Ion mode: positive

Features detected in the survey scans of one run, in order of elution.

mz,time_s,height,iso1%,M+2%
455.057,407,1.9e5,19,-
400.053,407,1.2e5,-,-
120.062,407,8.1e4,-,-
417.023,407,6.7e4,-,-
189.051,407,4.1e4,-,-
398.098,407,3.9e4,-,-
513.145,407,3.7e4,-,-
290.134,409,1.7e5,-,-
339.150,409,1.1e5,-,-
329.095,409,7.4e4,-,-
282.982,409,6.1e4,-,-
454.061,409,5.2e4,-,-
287.127,409,4.9e4,-,-
510.162,409,3.7e4,-,-
349.104,410,1.2e5,-,-
531.154,410,7.7e4,-,-
393.161,410,7.0e4,-,-
511.145,410,5.6e4,-,-
496.147,410,4.6e4,-,-
193.134,410,4.3e4,-,-
412.147,410,3.8e4,-,-
263.104,412,4.6e4,-,-
337.104,412,4.3e4,-,-
470.152,412,4.1e4,-,-
534.187,412,3.9e4,-,-
120.101,412,3.7e4,-,-
293.097,413,2.5e5,-,-
120.062,413,1.0e5,-,-
157.134,413,5.9e4,-,-
430.124,413,4.1e4,-,-
598.140,413,3.8e4,-,-
72.081,415,2.9e5,-,-
176.139,415,2.4e5,-,-
527.200,415,2.0e5,20,-
367.094,415,1.6e5,-,-
103.039,415,1.4e5,-,-
196.022,415,9.0e4,-,-
332.156,415,6.4e4,-,-
250.051,415,6.2e4,-,-
428.139,415,5.4e4,-,-
451.136,415,5.2e4,-,-
441.270,415,3.9e4,-,-
422.035,415,3.8e4,-,-
194.118,416,1.9e5,-,-
116.065,416,1.4e5,-,-
404.118,416,1.4e5,-,-
123.097,416,1.3e5,-,-
423.031,416,1.3e5,-,-
224.039,416,6.7e4,-,-
177.088,416,5.8e4,-,-
526.204,416,4.6e4,-,-
121.063,416,3.9e4,-,-
117.068,418,1.5e5,-,-
288.202,418,7.0e4,-,-
132.095,418,6.6e4,-,-
289.102,419,4.4e5,11,-
294.132,419,1.8e5,-,-
161.165,419,1.6e5,-,-
146.165,419,1.5e5,-,-
232.093,419,1.2e5,-,-
471.031,419,6.7e4,-,-
413.141,419,6.5e4,-,-
439.005,419,4.3e4,-,-
601.334,419,4.1e4,-,-
271.151,419,4.0e4,-,-
509.189,421,1.4e5,-,-
244.079,421,1.3e5,-,-
255.008,421,7.9e4,-,-
184.145,421,7.6e4,-,-
245.124,421,6.1e4,-,-
164.007,421,5.8e4,-,-
198.087,421,5.1e4,-,-
183.061,421,4.4e4,-,-
287.134,421,4.1e4,-,-
206.077,422,2.3e5,-,-
173.201,422,2.0e5,-,-
222.055,422,1.2e5,-,-
162.009,422,1.1e5,-,-
116.066,424,3.9e5,-,-
331.063,424,1.9e5,-,-
389.166,424,1.5e5,-,-
220.094,424,1.4e5,-,-
209.003,424,1.2e5,-,-
158.092,424,1.0e5,-,-
174.998,424,8.1e4,-,-
179.035,424,7.1e4,-,-
328.161,424,6.0e4,-,-
236.998,424,5.2e4,-,-
196.004,424,3.8e4,-,-
226.122,425,4.3e5,-,-
501.063,425,3.6e5,18,-
270.148,425,3.5e5,-,-
181.028,425,2.8e5,-,-
495.174,425,2.3e5,20,-
199.001,425,1.5e5,-,-
517.037,425,1.4e5,-,-
124.024,425,1.1e5,-,-
500.066,425,1.1e5,-,-
140.002,425,1.0e5,-,-
228.086,425,8.0e4,-,-
